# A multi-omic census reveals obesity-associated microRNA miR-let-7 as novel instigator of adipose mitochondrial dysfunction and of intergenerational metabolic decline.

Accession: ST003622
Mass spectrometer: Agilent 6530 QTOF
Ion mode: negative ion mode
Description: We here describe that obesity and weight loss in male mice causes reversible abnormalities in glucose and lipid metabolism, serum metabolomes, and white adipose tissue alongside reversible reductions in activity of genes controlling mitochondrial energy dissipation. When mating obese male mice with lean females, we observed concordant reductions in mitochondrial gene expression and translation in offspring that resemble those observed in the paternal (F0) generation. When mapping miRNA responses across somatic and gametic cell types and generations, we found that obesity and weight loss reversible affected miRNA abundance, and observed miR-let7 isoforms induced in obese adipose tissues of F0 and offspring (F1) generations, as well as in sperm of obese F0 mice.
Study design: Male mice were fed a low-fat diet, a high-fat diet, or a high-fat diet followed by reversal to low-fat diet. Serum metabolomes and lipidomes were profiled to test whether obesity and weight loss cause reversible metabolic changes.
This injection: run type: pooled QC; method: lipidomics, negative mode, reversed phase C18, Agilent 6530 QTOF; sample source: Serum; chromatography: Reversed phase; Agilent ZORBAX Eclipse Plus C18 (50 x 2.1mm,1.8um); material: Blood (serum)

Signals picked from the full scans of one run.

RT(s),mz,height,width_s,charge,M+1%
713,806.996,9.0e2,55,-,-
714,305.164,1.9e3,7,-,-
714,240.098,1.1e3,18,-,-
714,605.002,1.0e3,38,-,-
715,276.993,1.7e3,21,-,-
715,113.073,1.5e3,24,-,-
715,438.969,1.3e3,34,-,-
715,203.030,9.3e2,12,-,-
716,440.999,1.1e3,14,-,-
716,238.997,8.4e2,4,-,-
716,248.960,1.5e3,2,-,-
716,155.028,8.9e2,5,-,-
716,629.018,8.9e2,9,-,-
716,551.218,8.4e2,4,-,-
716,446.980,1.5e3,8,-,-
716,209.004,1.4e3,15,-,-
716,307.028,1.2e3,26,-,-
716,240.982,8.5e2,2,-,-
717,305.217,2.0e3,8,-,-
717,101.000,1.1e3,8,-,-
717,523.004,9.0e2,4,-,-
717,364.978,1.7e3,40,-,-
717,663.036,9.8e2,11,-,-
717,449.007,9.7e2,9,-,-
717,301.007,8.2e2,24,-,-
718,253.031,1.2e3,11,-,-
718,300.010,1.7e3,35,-,-
718,1176.779,9.2e2,34,-,-
718,772.998,1.3e3,38,-,-
719,447.033,1.5e3,11,-,-
719,587.002,1.4e3,84,-,-
719,220.999,9.3e2,8,-,-
719,527.445,9.2e2,19,-,-
719,227.200,8.2e2,11,-,-
720,335.034,1.6e3,18,-,-
720,240.979,8.9e2,6,-,-
720,155.006,1.7e3,2,-,-
720,695.008,1.2e3,25,-,-
720,469.200,1.2e3,5,-,-
720,511.017,9.2e2,25,-,-
720,387.188,1.4e3,1,-,-
720,365.031,1.4e3,9,-,-
720,751.008,1.4e3,89,-,-
721,159.077,1.3e3,5,-,-
721,358.996,1.2e3,11,-,-
721,553.032,9.6e2,15,-,-
721,531.012,9.2e2,3,-,-
721,225.998,8.3e2,9,-,-
721,456.999,1.3e3,17,-,-
721,277.185,1.3e3,27,-,-
721,472.006,1.1e3,7,-,-
721,520.968,1.0e3,31,-,-
722,248.962,1.4e3,7,-,-
722,777.010,8.3e2,14,-,-
722,155.030,9.5e2,3,-,-
722,238.996,9.4e2,2,-,-
722,522.999,1.0e3,8,-,-
722,375.174,8.8e2,2,-,-
723,321.001,1.7e3,18,-,-
723,785.008,1.4e3,65,-,-
723,401.129,8.5e2,3,-,-
723,225.023,1.0e3,2,-,-
723,390.003,1.2e3,15,-,-
724,581.037,1.2e3,40,-,-
724,253.032,1.1e3,3,-,-
724,469.209,1.1e3,2,-,-
724,635.032,9.0e2,4,-,-
724,277.181,1.1e3,2,-,-
724,449.005,9.8e2,2,-,-
724,219.007,8.2e2,16,-,-
724,447.019,1.4e3,2,-,-
725,531.004,9.5e2,2,-,-
725,417.036,1.4e3,24,-,-
725,155.028,1.1e3,8,-,-
725,265.151,1.0e3,3,-,-
725,113.070,1.5e3,3,-,-
725,225.019,1.1e3,2,-,-
725,777.010,8.3e2,15,-,-
725,283.031,1.5e3,5,-,-
725,441.000,1.1e3,4,-,-
725,446.203,9.3e2,15,-,-
725,511.015,9.2e2,5,-,-
726,335.033,1.4e3,8,-,-
726,472.003,1.0e3,6,-,-
726,867.008,1.1e3,78,1,39
726,197.962,8.3e2,4,-,-
726,240.979,1.2e3,10,-,-
727,276.992,1.3e3,6,-,-
727,59.098,1.3e3,4,-,-
727,198.976,1.2e3,27,-,-
727,240.096,9.5e2,4,-,-
727,138.020,8.7e2,14,-,-
727,447.031,1.7e3,3,-,-
727,309.174,8.8e2,7,-,-
727,417.039,1.3e3,4,-,-
727,642.993,1.1e3,24,-,-
727,611.005,8.9e2,2,-,-
728,389.291,8.9e2,16,-,-
728,287.994,1.7e3,3,-,-
728,613.006,1.4e3,34,-,-
728,253.031,1.3e3,10,-,-
728,446.200,9.8e2,9,-,-
729,469.199,1.1e3,6,-,-
729,757.026,1.2e3,33,-,-
729,240.096,1.1e3,2,-,-
729,197.965,8.3e2,4,-,-
729,587.004,1.3e3,2,-,-
729,271.085,9.0e2,4,-,-
729,179.058,8.4e2,7,-,-
729,155.001,1.6e3,15,-,-
729,220.997,1.1e3,4,-,-
729,717.033,8.5e2,2,-,-
730,807.001,9.2e2,2,-,-
730,531.006,8.8e2,2,-,-
730,276.991,1.4e3,5,-,-
730,635.037,9.7e2,5,-,-
730,848.985,8.6e2,31,-,-
731,283.031,1.7e3,4,-,-
731,248.961,1.6e3,12,-,-
731,113.990,1.3e3,18,-,-
731,358.993,1.2e3,2,-,-
731,375.180,8.7e2,4,-,-
731,101.001,1.2e3,5,-,-
731,806.996,9.0e2,37,-,-
731,874.028,9.0e2,13,-,-
731,203.032,8.5e2,8,-,-
731,319.231,8.3e2,18,-,-
731,256.236,9.8e2,22,-,-
732,309.177,8.9e2,7,-,-
732,440.995,1.2e3,15,-,-
732,240.979,1.0e3,7,-,-
732,225.995,9.9e2,13,-,-
732,253.035,8.8e2,2,-,-
732,341.108,8.6e2,1,-,-
732,134.046,8.4e2,7,-,-
732,321.001,1.8e3,19,-,-
732,288.015,1.7e3,4,-,-
732,283.033,1.6e3,6,-,-
732,277.183,1.5e3,15,-,-
732,240.098,1.4e3,25,-,-
732,387.232,1.0e3,2,-,-
732,773.005,9.0e2,1,-,-
732,446.206,8.8e2,3,-,-
733,282.977,9.6e2,12,-,-
733,663.036,8.4e2,5,-,-
733,472.008,1.1e3,6,-,-
733,865.032,9.2e2,3,-,-
733,441.000,9.4e2,3,-,-
734,766.983,1.0e3,40,-,-
734,539.000,1.6e3,5,-,-
734,335.034,1.5e3,28,-,-
734,159.077,1.4e3,7,-,-
734,471.032,1.3e3,71,-,-
734,358.996,1.2e3,17,-,-
734,282.251,9.2e2,28,-,-
734,288.026,1.6e3,3,-,-
734,605.007,9.9e2,2,-,-
734,724.995,8.7e2,16,-,-
735,101.001,1.1e3,3,-,-
735,174.003,9.4e2,2,-,-
735,554.011,9.3e2,16,-,-
735,374.990,8.6e2,2,-,-
735,469.265,8.3e2,2,-,-
735,587.002,1.3e3,7,-,-
735,265.148,1.3e3,25,-,-
735,389.030,1.2e3,39,-,-
735,225.022,1.2e3,3,-,-
735,611.012,8.8e2,2,-,-
735,287.994,1.8e3,3,-,-
735,146.969,1.2e3,6,-,-
735,389.289,9.5e2,8,-,-
735,531.011,9.4e2,6,-,-
736,248.963,1.4e3,8,-,-
736,307.028,1.0e3,8,-,-
736,687.004,9.8e2,13,-,-
736,553.034,1.0e3,7,-,-
736,1079.983,8.8e2,28,-,-
736,356.964,8.4e2,4,-,-
736,390.002,1.6e3,21,-,-
736,783.024,1.1e3,99,-,-
736,376.099,1.0e3,3,-,-
736,375.177,8.8e2,7,-,-
737,663.040,9.4e2,1,-,-
737,203.031,9.4e2,5,-,-
737,446.204,8.9e2,13,-,-
737,693.007,8.5e2,2,-,-
737,1037.018,1.3e3,24,-,-
737,276.991,1.1e3,2,-,-
737,531.000,9.1e2,3,-,-
737,341.109,1.1e3,18,-,-
738,365.030,1.4e3,16,-,-
738,456.997,1.3e3,20,-,-
738,308.000,1.1e3,25,-,-
738,766.979,1.0e3,2,-,-
738,449.011,9.0e2,3,-,-
738,301.003,8.4e2,2,-,-
738,602.976,1.3e3,23,-,-
738,482.151,8.7e2,23,-,-
739,113.073,1.5e3,7,-,-
739,539.000,1.5e3,13,-,-
